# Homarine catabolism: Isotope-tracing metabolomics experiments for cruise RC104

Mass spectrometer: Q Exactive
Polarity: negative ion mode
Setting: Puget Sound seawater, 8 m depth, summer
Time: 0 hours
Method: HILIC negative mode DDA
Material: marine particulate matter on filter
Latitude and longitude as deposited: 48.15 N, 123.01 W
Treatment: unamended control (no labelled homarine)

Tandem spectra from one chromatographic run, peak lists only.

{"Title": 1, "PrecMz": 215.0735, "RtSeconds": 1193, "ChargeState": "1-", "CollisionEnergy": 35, "masses": [65.957,66.965,74.993,93.053,132.983,142.996,144.000,144.008,147.100,148.961,149.115,174.940,192.951,215.074], "heights": [10,21,3,4,4,5,4,5,9,25,14,7,6,100]}

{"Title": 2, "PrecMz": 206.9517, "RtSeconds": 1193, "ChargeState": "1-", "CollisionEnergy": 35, "masses": [74.993,132.983,188.941,206.952], "heights": [2,7,1,100]}

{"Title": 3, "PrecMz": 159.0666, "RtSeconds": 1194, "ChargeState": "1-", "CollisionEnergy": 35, "masses": [65.013,74.993,76.990,78.918,89.013,90.009,91.029,93.053,106.040,118.040,119.048,132.056,140.965,159.067], "heights": [54,61,20,87,10,9,13,15,100,31,20,61,8,73]}

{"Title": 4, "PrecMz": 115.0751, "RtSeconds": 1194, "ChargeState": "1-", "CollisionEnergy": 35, "masses": [59.013,59.910,71.013,71.049,73.040,74.993,89.013,115.075], "heights": [9,4,7,20,25,55,8,100]}

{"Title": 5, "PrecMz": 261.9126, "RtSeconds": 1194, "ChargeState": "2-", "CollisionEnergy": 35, "masses": [60.992,74.993,219.105,224.942,231.949,235.934,236.434,244.939,248.924,257.929,258.430,261.913,270.919,271.419], "heights": [14,41,22,25,14,41,17,22,22,100,45,78,25,18]}

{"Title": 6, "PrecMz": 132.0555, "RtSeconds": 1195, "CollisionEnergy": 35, "masses": [50.002,64.018,65.013,67.029,74.993,77.013,81.045,90.017,90.034,91.029,93.000,105.045,132.056], "heights": [4,7,12,68,10,5,22,4,2,100,3,29,87]}

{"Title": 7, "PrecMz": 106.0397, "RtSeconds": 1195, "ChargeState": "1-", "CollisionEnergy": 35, "masses": [64.018,65.013,79.029,106.040], "heights": [11,16,1,100]}

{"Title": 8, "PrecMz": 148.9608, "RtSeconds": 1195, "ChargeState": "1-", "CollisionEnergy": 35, "masses": [65.013,74.993,106.040,121.051,148.961], "heights": [2,58,5,2,100]}

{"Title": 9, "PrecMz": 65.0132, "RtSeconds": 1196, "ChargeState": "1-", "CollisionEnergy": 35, "masses": [64.005,64.969,65.013], "heights": [2,1,100]}

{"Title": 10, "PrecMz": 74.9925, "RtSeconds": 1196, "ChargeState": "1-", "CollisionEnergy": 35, "masses": [74.993], "heights": [100]}

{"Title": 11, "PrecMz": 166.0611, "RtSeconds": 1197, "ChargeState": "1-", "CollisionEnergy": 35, "masses": [65.013,68.013,74.993,79.956,80.964,81.045,82.040,97.040,109.040,123.055,124.050,124.087,138.066,139.050], "heights": [6,5,7,100,7,10,14,16,8,7,27,5,5,10]}

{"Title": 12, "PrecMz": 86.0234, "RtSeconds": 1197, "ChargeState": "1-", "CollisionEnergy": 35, "masses": [54.212,54.484,58.029,60.230,60.848,63.667,67.298,70.683,72.252,75.621,79.949,86.023], "heights": [5,4,5,5,4,4,4,5,6,5,4,100]}

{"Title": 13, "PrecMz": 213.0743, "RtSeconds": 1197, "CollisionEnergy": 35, "masses": [63.961,64.969,65.968,92.049,93.053,136.043,137.046,141.001,142.004,147.100,149.116,156.011,157.015,213.078], "heights": [9,20,2,3,3,3,2,4,5,7,12,2,2,100]}

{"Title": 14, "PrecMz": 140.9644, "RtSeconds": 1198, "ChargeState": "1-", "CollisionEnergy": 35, "masses": [63.961,74.993], "heights": [5,100]}

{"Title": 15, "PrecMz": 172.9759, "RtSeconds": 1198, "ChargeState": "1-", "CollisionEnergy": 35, "masses": [65.013,74.993,90.970,91.029,106.040,119.024,131.082,132.056,132.983,133.984,146.035,154.947,154.959,172.976], "heights": [5,48,11,4,3,5,12,10,100,4,7,5,21,88]}

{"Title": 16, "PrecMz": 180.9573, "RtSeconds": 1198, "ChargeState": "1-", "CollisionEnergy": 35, "masses": [74.993,140.965,158.975,180.957], "heights": [100,46,15,4]}

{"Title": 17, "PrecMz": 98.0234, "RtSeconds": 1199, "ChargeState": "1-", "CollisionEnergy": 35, "masses": [66.009,70.029,72.929,80.024,98.024], "heights": [5,4,2,3,100]}

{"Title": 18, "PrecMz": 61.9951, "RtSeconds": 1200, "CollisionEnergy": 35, "masses": [60.992,61.987,61.995], "heights": [1,100,43]}

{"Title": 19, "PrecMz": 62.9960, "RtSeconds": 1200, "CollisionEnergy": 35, "masses": [62.996], "heights": [100]}

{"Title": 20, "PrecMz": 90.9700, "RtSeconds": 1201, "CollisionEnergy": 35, "masses": [50.002,59.966,63.974,64.006,64.018,65.013,74.990,76.039,90.970], "heights": [10,2,1,1,2,1,14,1,100]}

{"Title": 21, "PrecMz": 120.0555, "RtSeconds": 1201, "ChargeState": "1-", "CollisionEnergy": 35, "masses": [53.929,61.987,65.013,65.994,65.997,79.029,92.024,93.008,93.045,94.992,105.032,120.056], "heights": [1,1,5,1,2,4,1,2,1,9,2,100]}

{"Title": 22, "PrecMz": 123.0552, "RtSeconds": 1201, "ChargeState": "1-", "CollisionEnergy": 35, "masses": [56.995,58.029,64.018,65.013,66.009,67.029,68.013,79.029,81.045,82.029,95.024,95.060,96.044,123.055], "heights": [4,15,11,14,4,4,5,6,90,36,4,8,8,100]}

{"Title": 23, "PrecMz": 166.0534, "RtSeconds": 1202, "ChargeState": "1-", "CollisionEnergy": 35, "masses": [65.997,67.029,79.956,80.964,81.045,82.040,83.024,97.040,109.040,123.055,124.051,125.035,139.050,166.054], "heights": [2,3,50,3,3,6,3,8,3,3,11,4,4,100]}

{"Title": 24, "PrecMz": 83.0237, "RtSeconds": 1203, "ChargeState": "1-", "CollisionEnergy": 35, "masses": [65.013,65.997,68.000,83.024], "heights": [2,1,1,100]}

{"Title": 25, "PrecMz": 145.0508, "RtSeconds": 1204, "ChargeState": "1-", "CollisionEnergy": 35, "masses": [64.018,65.013,77.013,79.082,91.029,94.986,105.032,118.040,145.051], "heights": [5,7,12,3,3,3,4,100,43]}

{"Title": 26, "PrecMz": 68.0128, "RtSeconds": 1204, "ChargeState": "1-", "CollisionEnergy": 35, "masses": [50.002,65.997,68.013], "heights": [35,3,100]}

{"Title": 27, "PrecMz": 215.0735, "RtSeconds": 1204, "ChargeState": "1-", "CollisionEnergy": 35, "masses": [65.957,66.965,74.993,93.053,132.983,142.996,144.000,144.008,147.100,148.961,149.115,174.940,192.951,215.074], "heights": [10,21,3,3,3,4,5,5,8,24,13,6,4,100]}

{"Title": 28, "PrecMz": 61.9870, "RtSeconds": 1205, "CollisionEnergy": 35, "masses": [60.992,61.987,61.995], "heights": [1,100,44]}

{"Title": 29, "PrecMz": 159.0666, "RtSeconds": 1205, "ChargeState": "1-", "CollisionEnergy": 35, "masses": [65.013,74.993,76.990,78.918,89.013,90.008,91.029,93.053,106.040,116.024,118.040,119.048,132.056,159.067], "heights": [47,68,14,81,10,9,11,12,100,7,26,17,57,67]}

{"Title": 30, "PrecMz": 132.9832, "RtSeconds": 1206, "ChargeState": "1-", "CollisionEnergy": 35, "masses": [65.013,65.997,67.029,68.024,74.993,82.040,91.029,92.024,92.032,93.000,105.045,106.040,132.983], "heights": [3,1,1,1,8,1,4,1,1,4,1,3,100]}

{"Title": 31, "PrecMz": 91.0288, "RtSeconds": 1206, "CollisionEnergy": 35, "masses": [50.002,58.939,59.966,64.018,74.990,75.961,91.029], "heights": [22,1,3,3,26,2,100]}

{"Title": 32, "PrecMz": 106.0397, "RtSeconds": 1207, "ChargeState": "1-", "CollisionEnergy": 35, "masses": [64.018,65.013,65.997,79.029,106.040], "heights": [11,17,1,1,100]}

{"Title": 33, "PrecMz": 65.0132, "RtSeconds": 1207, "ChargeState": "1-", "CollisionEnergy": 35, "masses": [64.005,65.013], "heights": [2,100]}

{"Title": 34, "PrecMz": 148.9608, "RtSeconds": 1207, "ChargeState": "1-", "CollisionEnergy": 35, "masses": [65.013,74.993,75.993,106.040,122.035,148.961], "heights": [1,57,2,5,2,100]}

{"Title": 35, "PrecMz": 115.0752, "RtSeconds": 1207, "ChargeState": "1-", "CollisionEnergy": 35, "masses": [58.029,64.018,65.013,71.049,73.039,74.993,86.032,88.018,89.013,115.075], "heights": [5,6,5,18,29,64,4,6,7,100]}

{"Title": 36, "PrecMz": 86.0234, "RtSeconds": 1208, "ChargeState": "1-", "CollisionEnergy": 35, "masses": [53.056,56.027,62.086,72.887,86.023], "heights": [4,4,4,4,100]}

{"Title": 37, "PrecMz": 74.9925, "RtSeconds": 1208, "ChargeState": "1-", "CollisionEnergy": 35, "masses": [59.966,74.993], "heights": [1,100]}

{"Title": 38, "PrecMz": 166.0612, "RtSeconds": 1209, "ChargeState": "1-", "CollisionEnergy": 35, "masses": [58.029,65.013,74.993,79.956,80.964,81.045,82.029,82.040,97.040,109.040,123.055,124.051,125.034,139.051], "heights": [5,7,7,100,6,11,4,10,12,6,7,23,5,7]}

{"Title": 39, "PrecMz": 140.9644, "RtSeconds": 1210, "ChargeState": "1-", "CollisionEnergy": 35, "masses": [63.961,74.993,114.009], "heights": [5,100,2]}

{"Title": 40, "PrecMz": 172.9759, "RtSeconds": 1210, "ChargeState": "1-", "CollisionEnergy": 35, "masses": [65.013,74.993,90.970,91.029,106.040,119.024,131.082,132.056,132.983,133.984,146.035,154.947,154.959,172.976], "heights": [6,51,11,4,3,5,5,10,100,4,8,5,26,89]}

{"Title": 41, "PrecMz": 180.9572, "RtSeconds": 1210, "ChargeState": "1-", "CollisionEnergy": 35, "masses": [74.993,82.040,140.965,154.040,158.975,180.957], "heights": [100,3,41,2,17,4]}

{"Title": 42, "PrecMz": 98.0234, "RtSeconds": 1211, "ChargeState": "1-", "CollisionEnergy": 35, "masses": [56.929,63.938,63.979,64.013,64.043,64.048,66.008,70.029,75.942,78.103,80.013,80.024,98.023], "heights": [2,2,2,2,2,2,4,2,2,2,2,2,100]}

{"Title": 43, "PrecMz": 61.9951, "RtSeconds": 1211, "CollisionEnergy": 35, "masses": [60.992,61.987,61.995], "heights": [1,100,46]}

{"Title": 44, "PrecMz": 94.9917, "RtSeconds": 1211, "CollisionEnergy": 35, "masses": [68.013,76.969,94.992], "heights": [2,100,78]}

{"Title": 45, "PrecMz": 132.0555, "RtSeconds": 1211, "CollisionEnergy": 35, "masses": [50.002,58.029,64.018,65.013,67.029,74.993,77.013,81.045,90.017,90.034,91.029,93.000,105.045,132.056], "heights": [4,3,6,19,67,10,4,19,3,2,100,3,32,87]}

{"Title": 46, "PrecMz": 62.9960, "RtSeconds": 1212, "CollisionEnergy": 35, "masses": [60.992,62.996], "heights": [1,100]}

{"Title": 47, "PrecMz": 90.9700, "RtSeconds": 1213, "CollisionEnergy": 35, "masses": [50.002,56.935,59.966,64.018,65.013,74.990,90.970], "heights": [13,1,2,3,2,14,100]}

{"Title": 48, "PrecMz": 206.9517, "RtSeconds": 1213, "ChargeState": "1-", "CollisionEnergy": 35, "masses": [74.993,132.983,140.965,188.942,206.952], "heights": [2,6,1,1,100]}

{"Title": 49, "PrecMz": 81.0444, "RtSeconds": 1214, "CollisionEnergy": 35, "masses": [64.018,65.013,74.006,74.009,81.045], "heights": [4,18,1,1,100]}

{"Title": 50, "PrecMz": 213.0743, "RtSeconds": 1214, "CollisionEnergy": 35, "masses": [63.961,64.969,65.968,92.049,93.053,136.043,137.046,141.001,142.004,147.100,148.112,149.115,157.015,213.078], "heights": [9,20,1,3,3,3,2,4,5,7,2,12,2,100]}

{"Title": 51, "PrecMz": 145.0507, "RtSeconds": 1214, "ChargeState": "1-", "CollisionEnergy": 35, "masses": [64.018,65.013,77.013,91.029,92.024,104.024,105.032,118.040,130.027,145.051], "heights": [5,4,9,3,2,4,3,100,3,49]}

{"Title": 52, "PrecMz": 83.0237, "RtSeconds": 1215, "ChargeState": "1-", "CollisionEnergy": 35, "masses": [65.013,65.997,68.000,83.024], "heights": [2,1,1,100]}

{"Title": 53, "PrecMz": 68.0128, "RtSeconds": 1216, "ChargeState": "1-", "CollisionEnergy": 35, "masses": [50.002,65.997,68.013], "heights": [39,3,100]}

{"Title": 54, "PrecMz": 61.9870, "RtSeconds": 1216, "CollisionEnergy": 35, "masses": [60.992,61.987,61.995], "heights": [1,100,45]}

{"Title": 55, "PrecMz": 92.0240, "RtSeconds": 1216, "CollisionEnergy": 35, "masses": [50.002,65.013,92.024], "heights": [7,100,64]}

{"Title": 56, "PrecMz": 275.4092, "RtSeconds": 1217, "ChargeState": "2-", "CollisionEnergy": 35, "masses": [74.993,208.949,219.056,248.929,248.942,248.965,249.912,249.929,249.966,258.429,261.919,262.419,300.902,318.911], "heights": [23,56,31,23,44,100,51,22,33,19,42,22,19,19]}

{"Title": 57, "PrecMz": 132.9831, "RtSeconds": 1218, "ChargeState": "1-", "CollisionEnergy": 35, "masses": [65.013,65.997,67.029,74.993,81.045,82.040,91.029,92.024,92.032,93.000,105.044,106.040,132.983], "heights": [3,1,1,9,1,1,3,1,1,4,1,3,100]}

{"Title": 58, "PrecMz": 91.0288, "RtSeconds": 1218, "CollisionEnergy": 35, "masses": [50.002,52.949,59.966,64.018,74.989,75.961,84.093,91.029], "heights": [24,2,2,4,28,2,1,100]}

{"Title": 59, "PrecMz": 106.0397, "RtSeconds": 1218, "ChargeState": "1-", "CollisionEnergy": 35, "masses": [64.018,65.013,79.029,106.040], "heights": [13,15,1,100]}

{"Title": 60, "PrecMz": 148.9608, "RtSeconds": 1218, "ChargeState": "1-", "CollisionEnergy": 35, "masses": [65.997,74.993,75.993,106.040,107.024,148.961], "heights": [1,62,2,4,2,100]}

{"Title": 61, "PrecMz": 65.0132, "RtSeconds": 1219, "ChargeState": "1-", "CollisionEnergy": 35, "masses": [64.005,65.013], "heights": [3,100]}

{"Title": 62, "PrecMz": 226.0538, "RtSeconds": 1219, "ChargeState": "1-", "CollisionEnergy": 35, "masses": [57.033,64.969,65.013,74.993,92.049,93.033,141.000,156.011,157.051,158.851,199.062,212.945,216.753,226.054], "heights": [87,4,3,6,10,4,24,100,4,3,5,3,11,54]}

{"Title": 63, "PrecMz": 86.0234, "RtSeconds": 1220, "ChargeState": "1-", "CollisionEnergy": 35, "masses": [52.009,72.884,72.923,86.023], "heights": [4,4,4,100]}

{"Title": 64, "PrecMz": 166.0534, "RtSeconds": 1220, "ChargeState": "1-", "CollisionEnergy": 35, "masses": [58.029,65.013,74.993,79.956,80.964,81.045,82.040,97.039,109.039,124.050,125.034,136.051,139.050,166.054], "heights": [3,4,3,44,3,4,8,8,5,14,3,2,6,100]}

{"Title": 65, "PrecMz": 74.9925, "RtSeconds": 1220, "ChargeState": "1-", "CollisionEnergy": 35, "masses": [59.966,74.993], "heights": [1,100]}

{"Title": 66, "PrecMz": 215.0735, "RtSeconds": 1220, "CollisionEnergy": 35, "masses": [65.957,66.965,74.993,93.053,132.983,142.996,144.000,144.008,147.100,148.961,149.116,174.940,192.951,215.074], "heights": [11,23,4,3,4,4,6,4,9,26,15,7,4,100]}

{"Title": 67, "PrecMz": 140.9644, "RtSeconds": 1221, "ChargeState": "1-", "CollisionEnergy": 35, "masses": [63.961,74.993], "heights": [4,100]}

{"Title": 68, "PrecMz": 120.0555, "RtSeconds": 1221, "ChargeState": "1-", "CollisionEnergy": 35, "masses": [61.987,65.013,65.997,77.013,78.905,78.987,79.029,93.008,94.992,105.032,120.056], "heights": [1,5,1,1,1,1,4,2,8,2,100]}

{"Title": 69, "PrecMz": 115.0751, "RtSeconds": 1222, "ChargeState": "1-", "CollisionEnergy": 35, "masses": [59.013,64.018,65.013,71.013,71.049,73.039,74.993,89.013,115.075], "heights": [8,6,5,5,18,31,62,14,100]}

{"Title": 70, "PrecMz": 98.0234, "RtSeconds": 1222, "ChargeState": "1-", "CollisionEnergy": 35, "masses": [58.993,66.008,70.029,80.024,81.957,91.983,98.023], "heights": [2,3,5,4,2,2,100]}

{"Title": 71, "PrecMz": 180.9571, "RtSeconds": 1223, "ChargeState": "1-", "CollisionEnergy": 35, "masses": [74.993,82.040,140.965,154.040,158.975,180.957], "heights": [100,2,46,2,17,4]}

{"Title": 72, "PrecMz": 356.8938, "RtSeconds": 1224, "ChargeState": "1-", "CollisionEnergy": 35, "masses": [264.943,286.900,290.922,304.921,304.937,316.902,317.916,321.885,330.892,330.914,330.937,348.925,352.885,356.894], "heights": [16,6,6,7,40,6,7,8,7,100,20,18,6,45]}

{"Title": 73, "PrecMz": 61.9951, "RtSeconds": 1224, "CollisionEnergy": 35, "masses": [60.992,61.987,61.995], "heights": [1,100,44]}

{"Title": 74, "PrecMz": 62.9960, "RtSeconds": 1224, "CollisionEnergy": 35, "masses": [62.996], "heights": [100]}

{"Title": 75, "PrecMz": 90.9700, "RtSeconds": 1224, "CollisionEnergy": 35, "masses": [50.002,52.951,53.987,64.018,65.013,70.998,74.990,90.970], "heights": [17,1,1,4,1,1,14,100]}

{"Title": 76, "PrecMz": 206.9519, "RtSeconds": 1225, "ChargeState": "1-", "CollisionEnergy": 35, "masses": [74.992,126.904,132.983,206.952], "heights": [2,1,6,100]}

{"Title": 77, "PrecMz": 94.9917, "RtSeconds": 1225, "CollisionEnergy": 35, "masses": [68.013,76.969,94.992], "heights": [2,100,77]}

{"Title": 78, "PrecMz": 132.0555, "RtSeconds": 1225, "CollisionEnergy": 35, "masses": [50.002,64.018,65.013,67.029,74.993,77.013,81.045,90.034,91.029,93.000,105.045,106.040,132.056], "heights": [3,7,15,60,11,3,19,3,100,2,33,2,93]}

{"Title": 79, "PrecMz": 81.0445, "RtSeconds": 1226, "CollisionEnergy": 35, "masses": [64.018,65.013,69.085,81.045], "heights": [4,16,1,100]}

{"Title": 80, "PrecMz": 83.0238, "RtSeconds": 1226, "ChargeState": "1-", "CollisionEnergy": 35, "masses": [56.000,65.013,65.997,68.000,83.024], "heights": [1,2,1,1,100]}

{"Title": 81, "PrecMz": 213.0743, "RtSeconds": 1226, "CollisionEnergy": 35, "masses": [63.961,64.969,65.968,92.049,93.053,136.043,137.046,141.001,142.004,147.100,149.116,156.012,157.015,213.078], "heights": [10,20,2,3,4,2,2,4,5,7,12,1,2,100]}

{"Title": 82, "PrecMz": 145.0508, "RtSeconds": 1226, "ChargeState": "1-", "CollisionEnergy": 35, "masses": [55.998,64.018,65.013,65.997,74.920,77.013,86.889,91.029,99.080,104.024,118.040,145.051], "heights": [2,7,7,2,2,9,2,4,2,4,100,42]}

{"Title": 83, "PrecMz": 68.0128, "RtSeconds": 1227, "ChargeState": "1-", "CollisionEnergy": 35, "masses": [50.002,65.997,68.013], "heights": [37,3,100]}

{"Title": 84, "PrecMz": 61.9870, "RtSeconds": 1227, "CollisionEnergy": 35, "masses": [60.992,61.987,61.995], "heights": [1,100,49]}

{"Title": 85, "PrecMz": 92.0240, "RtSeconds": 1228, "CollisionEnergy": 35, "masses": [50.002,51.006,64.018,65.013,92.024], "heights": [6,3,2,100,65]}

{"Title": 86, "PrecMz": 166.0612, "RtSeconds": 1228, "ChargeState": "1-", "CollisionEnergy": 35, "masses": [58.029,65.013,67.029,74.993,79.956,80.964,81.045,82.040,97.039,109.039,122.032,123.055,124.050,125.035], "heights": [7,8,6,7,100,7,15,12,15,9,6,9,26,8]}

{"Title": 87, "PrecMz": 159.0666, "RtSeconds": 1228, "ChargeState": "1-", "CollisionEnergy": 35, "masses": [65.013,74.993,76.990,78.918,89.013,91.029,93.053,106.040,116.024,118.040,119.048,132.056,133.040,159.067], "heights": [50,54,14,62,10,15,12,100,9,26,23,56,8,72]}

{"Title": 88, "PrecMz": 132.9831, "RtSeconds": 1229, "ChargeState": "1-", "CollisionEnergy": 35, "masses": [65.013,67.029,68.032,74.993,82.040,91.029,92.013,92.024,92.032,93.000,105.045,106.040,132.983], "heights": [3,1,1,9,1,4,1,1,1,3,1,3,100]}

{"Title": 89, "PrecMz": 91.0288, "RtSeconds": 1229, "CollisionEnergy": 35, "masses": [50.002,59.966,64.005,64.018,65.013,74.990,86.981,89.121,91.029], "heights": [23,2,1,5,2,19,1,1,100]}

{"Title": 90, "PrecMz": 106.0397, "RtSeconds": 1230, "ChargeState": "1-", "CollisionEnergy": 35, "masses": [64.018,65.013,79.029,106.040], "heights": [11,15,1,100]}

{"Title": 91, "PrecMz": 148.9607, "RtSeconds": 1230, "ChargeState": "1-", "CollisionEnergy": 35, "masses": [74.993,75.993,81.045,106.040,148.961], "heights": [59,1,1,5,100]}
